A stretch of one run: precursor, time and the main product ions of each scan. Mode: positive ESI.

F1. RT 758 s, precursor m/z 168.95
0-20%: 123.0548 72.0445
20-100%: 128.9531 100.0755

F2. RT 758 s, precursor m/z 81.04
20-100%: 54.0343 53.9978

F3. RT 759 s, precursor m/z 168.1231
0-20%: 72.0445 58.0655
20-100%: 128.9540 100.0755

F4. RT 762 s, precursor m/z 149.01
0-20%: 73.0650 59.0494
20-100%: 125.9978 62.9294

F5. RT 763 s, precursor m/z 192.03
0-20%: 192.0323 146.0604 118.0848 105.0008 88.0393 86.9902 82.9137
20-100%: 146.0268 100.0213 58.9952

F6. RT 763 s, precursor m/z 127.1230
0-20%: 127.1225 58.0656
20-100%: 84.0811

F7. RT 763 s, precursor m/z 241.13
0-20%: 224.1024 171.1115 170.0928 95.0601 93.0444 86.0597 69.0335
20-100%: 156.0777 142.9481 110.0718 83.0607

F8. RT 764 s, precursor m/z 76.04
0-20%: 71.8956 62.4145 57.9670 53.9830 53.2948 53.2823
20-100%: 76.0395 59.0732 58.0655

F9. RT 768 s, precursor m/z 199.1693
0-20%: 53.0027
20-100%: 111.1163 69.0699 55.0547

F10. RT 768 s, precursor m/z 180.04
0-20%: 116.0021 105.0335 97.9911
20-100%: 56.9652

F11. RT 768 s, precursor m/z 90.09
0-20%: 70.0650
20-100%: 90.0912 72.0810

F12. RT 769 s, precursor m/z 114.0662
0-20%: 104.0822 86.0709 86.0604 72.0445
20-100%: 114.0657

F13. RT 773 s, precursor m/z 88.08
20-100%: 70.0650

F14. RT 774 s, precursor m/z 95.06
0-20%: 68.0496
20-100%: 95.0598 54.0342 53.9977

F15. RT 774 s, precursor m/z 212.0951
0-20%: 168.0683 141.0211 123.0109 90.0915 88.0756 86.0960 72.0807 70.0649 59.0496 58.0653 53.0023
20-100%: 212.0960

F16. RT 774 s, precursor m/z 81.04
0-20%: 65.9852
20-100%: 54.0343 53.9977

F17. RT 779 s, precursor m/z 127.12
0-20%: 127.1225 58.0655
20-100%: 84.0810

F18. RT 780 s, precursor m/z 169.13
0-20%: 169.1331 123.0560 84.0809
20-100%: 128.9528 100.0754

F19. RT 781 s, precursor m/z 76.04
0-20%: 68.1749 66.1318 55.6428 50.1091
20-100%: 59.0732 58.0652

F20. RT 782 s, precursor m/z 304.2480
0-20%: 199.1687 83.0851 55.0547 53.0028
20-100%: 111.1164 69.0700

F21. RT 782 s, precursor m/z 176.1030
0-20%: 162.9293 159.0757 158.0926 141.0671 140.0822 139.0190 130.0980 116.0711 99.0437 96.0558 81.0446 71.0491 62.9293 60.0557
20-100%: 176.1028 98.0601 70.0650 56.0498 55.0184

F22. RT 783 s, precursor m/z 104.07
0-20%: 104.0701 57.4906 54.8595
20-100%: 62.9819 58.0655

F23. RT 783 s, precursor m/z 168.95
0-20%: 123.0547 72.0444
20-100%: 128.9541 100.0754

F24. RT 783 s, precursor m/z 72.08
0-20%: 57.0578 56.0497
20-100%: 72.0810 55.0547

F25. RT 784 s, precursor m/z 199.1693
0-20%: 158.1548 55.0547 53.0026
20-100%: 111.1173 69.0699

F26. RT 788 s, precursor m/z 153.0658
0-20%: 126.0554 125.0825 110.0597 108.0442 100.9433 92.0497
20-100%: 153.0650

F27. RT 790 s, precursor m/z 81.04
20-100%: 54.0342 53.9976

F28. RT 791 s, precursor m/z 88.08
0-20%: 71.0491 60.0809
20-100%: 70.0649

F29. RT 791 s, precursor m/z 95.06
0-20%: 68.0491
20-100%: 95.0600 54.0343 53.9978

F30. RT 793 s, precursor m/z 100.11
0-20%: 83.0858 82.0653
20-100%: 100.1125 72.0810 55.0547

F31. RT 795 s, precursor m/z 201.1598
0-20%: 72.0446 60.0809 55.0544
20-100%: 201.1590 142.0866 100.0755 83.0493

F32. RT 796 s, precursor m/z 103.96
0-20%: 86.0604 51.0768
20-100%: 62.9819 58.0655

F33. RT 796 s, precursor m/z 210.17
0-20%: 193.1452 166.8594
20-100%: 128.9539 117.0919 59.0494

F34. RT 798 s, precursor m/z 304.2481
0-20%: 199.1685 55.0544 53.0025
20-100%: 111.1164 69.0700

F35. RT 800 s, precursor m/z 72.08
0-20%: 57.0578 56.0498
20-100%: 72.0810 55.0547

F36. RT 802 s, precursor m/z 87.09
0-20%: 87.0920 58.0655 53.0389
20-100%: 70.0650

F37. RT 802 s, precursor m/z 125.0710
0-20%: 100.8741
20-100%: 125.0705 97.0764 96.0683 95.0601

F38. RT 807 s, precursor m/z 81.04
0-20%: 62.9488 57.0529
20-100%: 54.0343 53.9977

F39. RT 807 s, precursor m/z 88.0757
0-20%: 53.0389
20-100%: 88.0754 70.0650

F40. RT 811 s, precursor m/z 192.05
0-20%: 174.1142 174.0401 169.0227 164.0695 156.0297 148.0596 130.0502 119.9082 110.0236 102.0548 85.0286 65.9359 56.0498 54.0342
20-100%: 128.0342 84.0444 82.0286

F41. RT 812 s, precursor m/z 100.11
0-20%: 83.0851 82.0653
20-100%: 100.1127 72.0804 55.0545

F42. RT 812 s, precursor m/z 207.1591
0-20%: 166.0975 165.1131 151.0959 124.0867 83.0600 56.9920 55.0543
20-100%: 133.0859 101.0964 89.0595 57.0700

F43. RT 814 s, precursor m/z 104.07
0-20%: 104.0702 62.0601
20-100%: 62.9819 58.0655

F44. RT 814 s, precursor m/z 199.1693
0-20%: 55.0544 53.0024
20-100%: 111.1165 69.0701

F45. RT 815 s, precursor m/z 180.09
0-20%: 162.0770 116.0023 105.0333 97.9912
20-100%: 56.9652

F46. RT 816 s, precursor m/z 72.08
0-20%: 57.0578 56.0498
20-100%: 72.0810 55.0547

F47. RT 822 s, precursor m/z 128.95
0-20%: 84.0810 61.9740
20-100%: 128.9529 83.0600 62.9820

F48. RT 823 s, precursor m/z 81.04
0-20%: 71.0946
20-100%: 54.0343 53.9977

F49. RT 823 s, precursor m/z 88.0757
0-20%: 71.0492 53.0389
20-100%: 88.0753 70.0650

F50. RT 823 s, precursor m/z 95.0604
0-20%: 68.0496
20-100%: 95.0600 54.0343 53.9978

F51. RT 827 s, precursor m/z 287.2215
0-20%: 188.2132 171.1496 83.0851 55.0546 53.0026
20-100%: 111.1162 69.0700

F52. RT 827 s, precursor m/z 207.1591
0-20%: 165.1130 151.0959 145.1222 124.0867 107.0698 101.0964 83.0858 55.0543
20-100%: 133.0858 89.0596 57.0700

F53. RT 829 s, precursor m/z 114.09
0-20%: 104.0812 86.0596 72.0445
20-100%: 114.0911 86.0711

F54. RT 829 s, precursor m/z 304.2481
0-20%: 199.1683 55.0548 53.0027
20-100%: 111.1164 69.0700

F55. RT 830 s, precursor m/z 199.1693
0-20%: 55.0547 53.0026
20-100%: 111.1173 69.0699

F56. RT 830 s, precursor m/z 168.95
0-20%: 123.0547 115.1291 62.9819
20-100%: 128.9539 100.0754

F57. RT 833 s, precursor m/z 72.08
0-20%: 63.9132 63.2544 57.5353 57.0574 56.0497
20-100%: 72.0810 55.0547

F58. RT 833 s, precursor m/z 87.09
0-20%: 87.0917 58.0655 53.0389
20-100%: 70.0649

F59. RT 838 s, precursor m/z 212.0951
0-20%: 168.0684 141.0226 123.0109 90.0914 88.0755 72.0806 70.0649 59.0495 58.0656 53.0023
20-100%: 212.0959

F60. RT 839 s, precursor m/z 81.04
20-100%: 54.0343 53.9976

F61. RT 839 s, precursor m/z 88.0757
0-20%: 71.0685 71.0491 53.0389
20-100%: 88.0753 70.0650

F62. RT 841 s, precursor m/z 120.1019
0-20%: 111.1164 74.0601 63.8919 59.0493 56.9651 56.0497
20-100%: 120.1024 114.0668 102.0919 84.0808 74.0964 58.0655

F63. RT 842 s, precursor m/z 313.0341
0-20%: 249.0907 248.9901 205.0017 184.0280 179.0226 177.0064 143.0018 134.9963 134.9086 133.0174 124.9910 116.9862 109.0850 84.9594 71.9517 61.9934 55.9056
20-100%: 267.0014 223.0118 161.0110 98.9839 56.9652

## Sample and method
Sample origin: Homo sapiens
Acquired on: Q Exactive
Study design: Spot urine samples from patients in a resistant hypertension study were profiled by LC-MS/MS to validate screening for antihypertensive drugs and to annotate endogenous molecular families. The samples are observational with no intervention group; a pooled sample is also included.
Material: urine
Method: pHILIC, Q Exactive, positive mode MS/MS
Clinical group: resistant hypertension patients
Smoking: NonSmoker
Extract: chloroform/methanol/water (1:3:1)
Study: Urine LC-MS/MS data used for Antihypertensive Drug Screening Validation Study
